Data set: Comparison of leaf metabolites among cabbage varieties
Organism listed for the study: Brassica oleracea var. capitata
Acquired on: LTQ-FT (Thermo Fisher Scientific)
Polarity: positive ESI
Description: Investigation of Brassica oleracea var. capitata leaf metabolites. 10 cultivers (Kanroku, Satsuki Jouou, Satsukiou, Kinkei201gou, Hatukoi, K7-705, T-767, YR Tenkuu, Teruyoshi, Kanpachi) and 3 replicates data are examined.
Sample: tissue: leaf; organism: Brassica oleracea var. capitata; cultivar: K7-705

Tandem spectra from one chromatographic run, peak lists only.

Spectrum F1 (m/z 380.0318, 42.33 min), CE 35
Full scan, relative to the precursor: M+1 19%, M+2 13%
- Large (above 40% of base peak): 311.945

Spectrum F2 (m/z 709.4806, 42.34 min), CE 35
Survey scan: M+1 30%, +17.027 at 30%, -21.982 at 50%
- Large (above 40% of base peak): 597.433

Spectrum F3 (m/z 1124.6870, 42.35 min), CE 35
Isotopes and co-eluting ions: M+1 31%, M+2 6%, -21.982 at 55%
- Large (above 40% of base peak): 1066.621
- Medium (10-40%): 1065.582,1106.651
- Small (below 10%): 995.595,1105.682

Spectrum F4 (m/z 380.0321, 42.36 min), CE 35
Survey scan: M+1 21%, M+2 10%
- Large (above 40% of base peak): 311.936

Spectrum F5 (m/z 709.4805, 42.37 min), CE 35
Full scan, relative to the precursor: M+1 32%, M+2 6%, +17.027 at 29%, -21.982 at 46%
- Large (above 40% of base peak): 597.499
- Medium (10-40%): 596.790
- Small (below 10%): 575.536,611.421

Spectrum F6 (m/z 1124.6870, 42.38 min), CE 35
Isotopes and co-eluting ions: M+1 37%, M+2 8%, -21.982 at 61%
- Large (above 40% of base peak): 1065.805,1066.666
- Medium (10-40%): 1105.764,1106.632
- Small (below 10%): 994.573,995.582,1096.736

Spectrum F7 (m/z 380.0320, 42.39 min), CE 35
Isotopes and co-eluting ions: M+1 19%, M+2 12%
- Large (above 40% of base peak): 311.953

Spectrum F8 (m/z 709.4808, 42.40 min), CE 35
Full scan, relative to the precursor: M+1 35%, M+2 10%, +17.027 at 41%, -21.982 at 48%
- Large (above 40% of base peak): 597.590
- Medium (10-40%): 611.372
- Small (below 10%): 691.525

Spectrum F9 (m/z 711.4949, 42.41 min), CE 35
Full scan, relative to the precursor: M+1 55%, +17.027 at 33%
- Large (above 40% of base peak): 599.354
- Small (below 10%): 613.489,684.875,693.286

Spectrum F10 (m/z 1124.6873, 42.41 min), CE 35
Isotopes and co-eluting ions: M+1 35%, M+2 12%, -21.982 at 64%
- Large (above 40% of base peak): 1065.650,1066.620
- Medium (10-40%): 1105.607,1106.609
- Small (below 10%): 994.476,995.620,1038.679

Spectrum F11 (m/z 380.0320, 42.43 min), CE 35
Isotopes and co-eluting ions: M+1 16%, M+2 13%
- Large (above 40% of base peak): 311.939

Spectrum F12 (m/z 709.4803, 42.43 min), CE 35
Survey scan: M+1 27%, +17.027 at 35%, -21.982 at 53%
- Large (above 40% of base peak): 597.495
- Small (below 10%): 579.365,611.327,691.452

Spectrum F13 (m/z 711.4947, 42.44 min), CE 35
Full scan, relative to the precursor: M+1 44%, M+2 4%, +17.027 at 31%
- Large (above 40% of base peak): 599.654
- Medium (10-40%): 598.870,693.338
- Small (below 10%): 238.918,389.229,500.613,543.479,581.452,613.517

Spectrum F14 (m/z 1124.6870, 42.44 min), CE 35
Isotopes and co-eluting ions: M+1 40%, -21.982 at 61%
- Large (above 40% of base peak): 1065.707,1066.613
- Medium (10-40%): 1105.656,1106.637
- Small (below 10%): 994.591,995.596,1038.580

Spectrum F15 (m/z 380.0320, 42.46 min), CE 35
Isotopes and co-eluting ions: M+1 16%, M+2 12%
- Large (above 40% of base peak): 311.984

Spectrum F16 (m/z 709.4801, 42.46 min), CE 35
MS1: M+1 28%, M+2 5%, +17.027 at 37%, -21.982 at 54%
- Large (above 40% of base peak): 597.421
- Small (below 10%): 579.481,611.575

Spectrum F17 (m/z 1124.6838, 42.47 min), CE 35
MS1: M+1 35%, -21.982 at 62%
- Large (above 40% of base peak): 1065.642,1066.614
- Medium (10-40%): 1105.672,1106.642
- Small (below 10%): 994.567,995.541

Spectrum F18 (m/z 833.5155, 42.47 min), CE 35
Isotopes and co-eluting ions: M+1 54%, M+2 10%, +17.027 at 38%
- Large (above 40% of base peak): 573.424,809.784
- Medium (10-40%): 577.252,688.902,721.362,735.430,745.775,758.724,759.638,801.546,808.683,810.490,815.255,816.054

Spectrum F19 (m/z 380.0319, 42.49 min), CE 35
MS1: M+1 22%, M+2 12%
- Large (above 40% of base peak): 311.933

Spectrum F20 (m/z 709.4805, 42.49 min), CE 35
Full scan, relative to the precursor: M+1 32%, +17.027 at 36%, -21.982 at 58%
- Large (above 40% of base peak): 597.369
- Small (below 10%): 595.866,611.556

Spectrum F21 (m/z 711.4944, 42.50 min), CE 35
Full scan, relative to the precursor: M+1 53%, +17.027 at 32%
- Large (above 40% of base peak): 599.536
- Small (below 10%): 563.800,693.436

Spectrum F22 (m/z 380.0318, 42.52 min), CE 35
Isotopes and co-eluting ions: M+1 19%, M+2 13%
- Large (above 40% of base peak): 311.902

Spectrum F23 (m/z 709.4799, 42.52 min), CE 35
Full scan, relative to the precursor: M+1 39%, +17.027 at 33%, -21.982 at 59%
- Large (above 40% of base peak): 597.616
- Medium (10-40%): 596.904

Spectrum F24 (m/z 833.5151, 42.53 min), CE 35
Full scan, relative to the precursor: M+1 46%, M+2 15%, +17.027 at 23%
- Large (above 40% of base peak): 573.406,809.421
- Medium (10-40%): 317.247,555.744,671.631,685.704,702.541,705.358,759.272,782.949,788.014,801.566,808.515,815.423

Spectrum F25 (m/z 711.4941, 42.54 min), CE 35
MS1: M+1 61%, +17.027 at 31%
- Large (above 40% of base peak): 599.576
- Medium (10-40%): 598.920,693.467
- Small (below 10%): 445.301,448.324,459.455,613.565,618.352,627.143,684.458

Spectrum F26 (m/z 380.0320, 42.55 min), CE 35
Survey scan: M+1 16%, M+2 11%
- Large (above 40% of base peak): 311.953

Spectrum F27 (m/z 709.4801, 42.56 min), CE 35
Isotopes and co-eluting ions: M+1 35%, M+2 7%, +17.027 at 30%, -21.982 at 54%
- Large (above 40% of base peak): 597.436
- Small (below 10%): 611.396

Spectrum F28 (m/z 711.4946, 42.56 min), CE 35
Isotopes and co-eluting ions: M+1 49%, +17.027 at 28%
- Large (above 40% of base peak): 599.051,599.677
- Medium (10-40%): 525.620,598.197,613.235,638.066
- Small (below 10%): 302.321,329.297,366.179,469.234,477.766,579.366,605.243,643.550

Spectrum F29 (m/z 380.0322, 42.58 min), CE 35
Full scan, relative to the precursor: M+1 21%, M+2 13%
- Large (above 40% of base peak): 311.928

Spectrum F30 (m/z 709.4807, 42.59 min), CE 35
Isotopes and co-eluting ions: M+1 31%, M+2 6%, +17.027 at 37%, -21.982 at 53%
- Large (above 40% of base peak): 597.434
- Medium (10-40%): 453.248,611.463
- Small (below 10%): 397.215,403.393,429.408,447.244,467.384,599.427

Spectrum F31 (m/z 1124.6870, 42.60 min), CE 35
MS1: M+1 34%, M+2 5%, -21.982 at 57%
- Large (above 40% of base peak): 1065.656,1066.628
- Medium (10-40%): 1105.665,1106.606
- Small (below 10%): 994.531,995.552

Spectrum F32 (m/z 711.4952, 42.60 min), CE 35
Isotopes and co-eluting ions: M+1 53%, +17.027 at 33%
- Large (above 40% of base peak): 599.444
- Small (below 10%): 563.456

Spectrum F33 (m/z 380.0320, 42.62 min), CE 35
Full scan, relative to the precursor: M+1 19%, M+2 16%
- Large (above 40% of base peak): 311.955

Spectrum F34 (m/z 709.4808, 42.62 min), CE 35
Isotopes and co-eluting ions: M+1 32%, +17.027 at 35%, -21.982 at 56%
- Large (above 40% of base peak): 597.438

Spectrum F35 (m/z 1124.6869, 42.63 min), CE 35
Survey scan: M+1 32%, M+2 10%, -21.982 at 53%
- Large (above 40% of base peak): 1065.630,1066.636
- Medium (10-40%): 1105.647,1106.627
- Small (below 10%): 994.605,995.594

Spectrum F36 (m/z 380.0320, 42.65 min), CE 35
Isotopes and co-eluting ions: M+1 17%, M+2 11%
- Large (above 40% of base peak): 311.909

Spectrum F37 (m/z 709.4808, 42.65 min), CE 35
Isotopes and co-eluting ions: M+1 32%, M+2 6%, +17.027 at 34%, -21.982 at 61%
- Large (above 40% of base peak): 597.417
- Medium (10-40%): 611.362
- Small (below 10%): 317.313,575.543

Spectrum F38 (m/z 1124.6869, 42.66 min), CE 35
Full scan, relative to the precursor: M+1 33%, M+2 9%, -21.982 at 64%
- Large (above 40% of base peak): 1065.635,1066.601
- Medium (10-40%): 1105.652,1106.657
- Small (below 10%): 994.598,995.603

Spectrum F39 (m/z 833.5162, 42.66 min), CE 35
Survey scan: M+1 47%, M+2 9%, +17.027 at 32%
- Large (above 40% of base peak): 573.545,809.343,810.038,815.652
- Medium (10-40%): 317.206,335.272,572.842,577.237,610.716,694.168,735.428,750.936,759.040,810.647

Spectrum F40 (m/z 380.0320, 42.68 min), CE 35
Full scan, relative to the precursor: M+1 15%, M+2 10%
- Large (above 40% of base peak): 311.925

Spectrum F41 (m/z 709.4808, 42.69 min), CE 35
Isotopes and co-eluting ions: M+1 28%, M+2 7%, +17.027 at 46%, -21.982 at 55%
- Large (above 40% of base peak): 597.401
- Small (below 10%): 611.624,691.207

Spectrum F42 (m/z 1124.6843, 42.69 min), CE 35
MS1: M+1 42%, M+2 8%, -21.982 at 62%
- Large (above 40% of base peak): 1065.643,1066.611
- Medium (10-40%): 1105.650,1106.618
- Small (below 10%): 994.581,995.573,1037.622

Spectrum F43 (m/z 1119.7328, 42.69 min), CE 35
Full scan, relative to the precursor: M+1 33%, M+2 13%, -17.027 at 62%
- Large (above 40% of base peak): 817.632,844.384,1089.735,1091.761,1101.078
- Medium (10-40%): 749.484,863.349,948.590,963.511,990.500,1059.535,1075.518,1076.765,1092.855

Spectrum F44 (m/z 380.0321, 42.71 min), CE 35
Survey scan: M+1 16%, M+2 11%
- Large (above 40% of base peak): 311.910

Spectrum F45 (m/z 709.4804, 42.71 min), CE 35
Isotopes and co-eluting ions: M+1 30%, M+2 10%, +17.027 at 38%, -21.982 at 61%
- Large (above 40% of base peak): 597.533
- Medium (10-40%): 596.813,611.360
- Small (below 10%): 363.321,397.192,466.857,471.245,592.421,691.410

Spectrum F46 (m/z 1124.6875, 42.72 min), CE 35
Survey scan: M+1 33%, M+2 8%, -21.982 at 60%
- Large (above 40% of base peak): 1065.634,1066.583
- Medium (10-40%): 1105.668,1106.664
- Small (below 10%): 994.592,995.677,1038.657,1095.633

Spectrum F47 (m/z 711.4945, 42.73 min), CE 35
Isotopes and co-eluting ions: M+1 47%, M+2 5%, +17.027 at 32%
- Large (above 40% of base peak): 599.595
- Medium (10-40%): 453.326,613.555
- Small (below 10%): 379.322,525.596,543.598,577.276,594.518,693.522

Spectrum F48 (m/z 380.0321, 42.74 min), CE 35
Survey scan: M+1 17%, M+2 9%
- Large (above 40% of base peak): 311.936

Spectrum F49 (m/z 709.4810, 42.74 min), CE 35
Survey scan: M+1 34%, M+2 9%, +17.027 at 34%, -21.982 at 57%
- Large (above 40% of base peak): 597.582
- Medium (10-40%): 467.295,611.408,691.295
- Small (below 10%): 303.192,337.190,447.478,453.185,471.162,510.142,538.141,555.360,575.342,596.520

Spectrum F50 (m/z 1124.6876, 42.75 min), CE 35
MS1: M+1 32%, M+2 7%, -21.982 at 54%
- Large (above 40% of base peak): 1065.643,1066.634
- Medium (10-40%): 1105.665,1106.601
- Small (below 10%): 994.558,995.565

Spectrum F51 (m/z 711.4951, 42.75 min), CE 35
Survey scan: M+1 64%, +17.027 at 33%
- Large (above 40% of base peak): 599.553
- Medium (10-40%): 598.807
- Small (below 10%): 455.138,581.454,613.404,693.341,703.280

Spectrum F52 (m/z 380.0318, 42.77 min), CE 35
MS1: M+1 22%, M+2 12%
- Large (above 40% of base peak): 311.976

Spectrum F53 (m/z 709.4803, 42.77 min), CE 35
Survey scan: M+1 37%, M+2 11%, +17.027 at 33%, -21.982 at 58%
- Large (above 40% of base peak): 597.386
- Small (below 10%): 561.733,611.343,691.250

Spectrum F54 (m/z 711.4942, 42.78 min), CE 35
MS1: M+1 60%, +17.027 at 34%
- Large (above 40% of base peak): 599.489
- Medium (10-40%): 613.144,693.586
- Small (below 10%): 274.241,581.686,598.085,640.689

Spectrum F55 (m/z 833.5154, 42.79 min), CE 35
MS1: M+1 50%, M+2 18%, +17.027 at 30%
- Large (above 40% of base peak): 317.195,573.465,809.773
- Medium (10-40%): 670.542,702.389,703.200,718.862,721.216,734.644,758.860,792.904,800.504,810.952,815.555

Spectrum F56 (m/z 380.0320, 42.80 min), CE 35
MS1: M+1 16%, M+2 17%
- Large (above 40% of base peak): 311.986

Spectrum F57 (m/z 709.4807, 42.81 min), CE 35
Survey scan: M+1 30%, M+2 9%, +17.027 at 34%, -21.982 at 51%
- Large (above 40% of base peak): 597.507

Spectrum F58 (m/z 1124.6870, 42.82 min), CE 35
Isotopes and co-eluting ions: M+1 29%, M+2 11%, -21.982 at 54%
- Large (above 40% of base peak): 1065.764,1066.635
- Medium (10-40%): 1105.778,1106.684
- Small (below 10%): 995.659,1096.763

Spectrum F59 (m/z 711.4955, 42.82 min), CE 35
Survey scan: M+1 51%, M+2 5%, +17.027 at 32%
- Large (above 40% of base peak): 599.458

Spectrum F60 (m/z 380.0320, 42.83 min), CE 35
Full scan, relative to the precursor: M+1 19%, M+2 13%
- Large (above 40% of base peak): 311.932

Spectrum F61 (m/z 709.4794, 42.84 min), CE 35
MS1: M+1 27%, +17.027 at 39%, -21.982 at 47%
- Large (above 40% of base peak): 597.529
- Small (below 10%): 611.355

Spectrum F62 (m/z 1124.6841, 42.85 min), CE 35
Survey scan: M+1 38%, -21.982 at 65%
- Large (above 40% of base peak): 1065.649,1066.628
- Medium (10-40%): 1105.646,1106.625
- Small (below 10%): 994.602,995.576,1038.650

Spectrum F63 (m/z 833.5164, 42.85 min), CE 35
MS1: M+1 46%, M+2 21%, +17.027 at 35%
- Large (above 40% of base peak): 573.330,809.560
- Medium (10-40%): 554.950,591.469,607.652,672.652,681.490,694.390,703.009,750.493,758.773,782.464,810.562,814.989

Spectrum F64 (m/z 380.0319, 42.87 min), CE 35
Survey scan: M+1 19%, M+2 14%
- Large (above 40% of base peak): 311.923

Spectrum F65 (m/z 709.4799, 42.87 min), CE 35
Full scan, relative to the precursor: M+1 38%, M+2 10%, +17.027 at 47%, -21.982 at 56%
- Large (above 40% of base peak): 597.506

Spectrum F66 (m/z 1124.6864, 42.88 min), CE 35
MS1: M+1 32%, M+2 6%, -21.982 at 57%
- Large (above 40% of base peak): 1065.671,1066.623
- Medium (10-40%): 1105.645,1106.631
- Small (below 10%): 994.535,995.599,1096.590

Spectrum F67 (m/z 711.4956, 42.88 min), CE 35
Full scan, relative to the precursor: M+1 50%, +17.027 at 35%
- Large (above 40% of base peak): 599.461
- Small (below 10%): 598.234

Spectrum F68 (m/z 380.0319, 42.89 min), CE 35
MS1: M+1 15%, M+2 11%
- Large (above 40% of base peak): 311.954

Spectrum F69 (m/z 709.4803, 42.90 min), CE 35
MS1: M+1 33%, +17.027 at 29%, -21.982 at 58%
- Large (above 40% of base peak): 597.460
- Small (below 10%): 579.517,611.383,691.519

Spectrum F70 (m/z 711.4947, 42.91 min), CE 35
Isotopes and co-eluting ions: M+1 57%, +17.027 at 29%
- Large (above 40% of base peak): 599.482
- Medium (10-40%): 501.004,613.462,693.359
- Small (below 10%): 299.347,317.284,320.297,331.332,482.745,581.542

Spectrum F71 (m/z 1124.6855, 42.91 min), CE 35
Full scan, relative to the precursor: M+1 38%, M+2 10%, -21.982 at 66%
- Large (above 40% of base peak): 1065.691,1066.631
- Medium (10-40%): 1105.663,1106.620
- Small (below 10%): 994.609,995.699,1096.655

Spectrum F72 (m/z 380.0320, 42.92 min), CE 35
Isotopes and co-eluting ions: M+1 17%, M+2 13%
- Large (above 40% of base peak): 311.899

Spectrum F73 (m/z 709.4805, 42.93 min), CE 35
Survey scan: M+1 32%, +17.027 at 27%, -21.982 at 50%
- Large (above 40% of base peak): 597.610
- Medium (10-40%): 596.866
- Small (below 10%): 691.542

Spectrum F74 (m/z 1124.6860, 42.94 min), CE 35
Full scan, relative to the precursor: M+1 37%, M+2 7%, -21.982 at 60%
- Large (above 40% of base peak): 1065.633,1066.622
- Medium (10-40%): 1105.667,1106.639
- Small (below 10%): 994.472,995.597

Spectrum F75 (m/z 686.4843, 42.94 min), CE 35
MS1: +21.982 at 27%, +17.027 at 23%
- Large (above 40% of base peak): 471.562,570.501,574.511,588.633,668.439
- Medium (10-40%): 319.721,395.268,555.464,594.243,602.423,615.820,628.391
- Small (below 10%): 425.359,639.828

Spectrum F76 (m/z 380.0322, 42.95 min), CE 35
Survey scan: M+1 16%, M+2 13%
- Large (above 40% of base peak): 311.953

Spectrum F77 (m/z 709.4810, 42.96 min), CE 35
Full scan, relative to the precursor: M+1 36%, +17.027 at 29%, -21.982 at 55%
- Large (above 40% of base peak): 597.368
- Medium (10-40%): 638.458
- Small (below 10%): 299.341,317.223,453.337,467.462,483.188,500.300,505.453,579.671,611.272,673.749,690.593,691.641

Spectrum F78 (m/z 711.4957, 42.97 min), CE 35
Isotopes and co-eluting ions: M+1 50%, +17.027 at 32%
- Large (above 40% of base peak): 599.501
- Small (below 10%): 597.395,613.402,637.853,655.308

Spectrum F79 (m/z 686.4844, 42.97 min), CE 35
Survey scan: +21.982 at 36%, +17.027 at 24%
- Large (above 40% of base peak): 574.475,587.987
- Medium (10-40%): 333.866,392.845,404.156,429.186,524.463,554.349,559.122,560.496,617.173,626.354,627.310,658.249

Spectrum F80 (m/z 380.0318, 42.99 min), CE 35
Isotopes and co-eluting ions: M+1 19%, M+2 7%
- Large (above 40% of base peak): 311.924

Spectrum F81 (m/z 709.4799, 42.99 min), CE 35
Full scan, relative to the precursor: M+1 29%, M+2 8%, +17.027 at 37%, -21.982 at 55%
- Large (above 40% of base peak): 597.488
- Medium (10-40%): 447.374,471.139,611.491,691.434
- Small (below 10%): 365.052,396.980,411.658,453.267,499.398,523.677,596.354,638.628,663.754

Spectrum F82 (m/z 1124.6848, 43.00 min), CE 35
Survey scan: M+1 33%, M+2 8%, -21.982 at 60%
- Large (above 40% of base peak): 1065.712,1066.634
- Medium (10-40%): 1105.654,1106.584
- Small (below 10%): 994.630,995.638,1038.690

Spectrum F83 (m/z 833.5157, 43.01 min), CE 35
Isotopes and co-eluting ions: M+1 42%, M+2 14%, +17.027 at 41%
- Large (above 40% of base peak): 573.517,809.221
- Medium (10-40%): 317.217,523.149,653.480,702.555,721.485,745.664,755.095,758.795,789.689,810.022,814.962,815.698

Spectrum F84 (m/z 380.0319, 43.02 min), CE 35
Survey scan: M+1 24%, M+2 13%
- Large (above 40% of base peak): 311.967

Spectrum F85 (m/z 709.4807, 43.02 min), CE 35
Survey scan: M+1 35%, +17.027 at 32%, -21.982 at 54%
- Large (above 40% of base peak): 597.350
- Small (below 10%): 452.526,453.149,455.373,611.420,631.802

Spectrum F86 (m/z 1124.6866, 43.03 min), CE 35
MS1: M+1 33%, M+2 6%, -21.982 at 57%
- Large (above 40% of base peak): 1066.621
- Medium (10-40%): 1065.638,1106.663
- Small (below 10%): 995.601,1096.737,1105.670

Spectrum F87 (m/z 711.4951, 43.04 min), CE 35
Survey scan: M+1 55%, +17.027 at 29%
- Large (above 40% of base peak): 599.444
- Medium (10-40%): 613.475,693.608
- Small (below 10%): 211.943,318.225,455.277,595.053,598.400,627.351,637.438,695.360

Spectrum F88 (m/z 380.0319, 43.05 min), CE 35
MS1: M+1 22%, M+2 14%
- Large (above 40% of base peak): 311.937

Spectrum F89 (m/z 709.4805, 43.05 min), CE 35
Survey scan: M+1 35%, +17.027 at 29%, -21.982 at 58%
- Large (above 40% of base peak): 597.463
- Small (below 10%): 595.697,611.226

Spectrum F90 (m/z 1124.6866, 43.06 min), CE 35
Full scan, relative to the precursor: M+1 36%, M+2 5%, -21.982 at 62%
- Large (above 40% of base peak): 1065.635,1066.604
- Medium (10-40%): 1105.668,1106.630
- Small (below 10%): 994.555,995.726

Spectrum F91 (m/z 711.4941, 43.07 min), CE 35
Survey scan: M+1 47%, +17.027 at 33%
- Large (above 40% of base peak): 599.351
- Medium (10-40%): 597.277,613.505
- Small (below 10%): 319.384,543.313,599.983,640.329,650.207
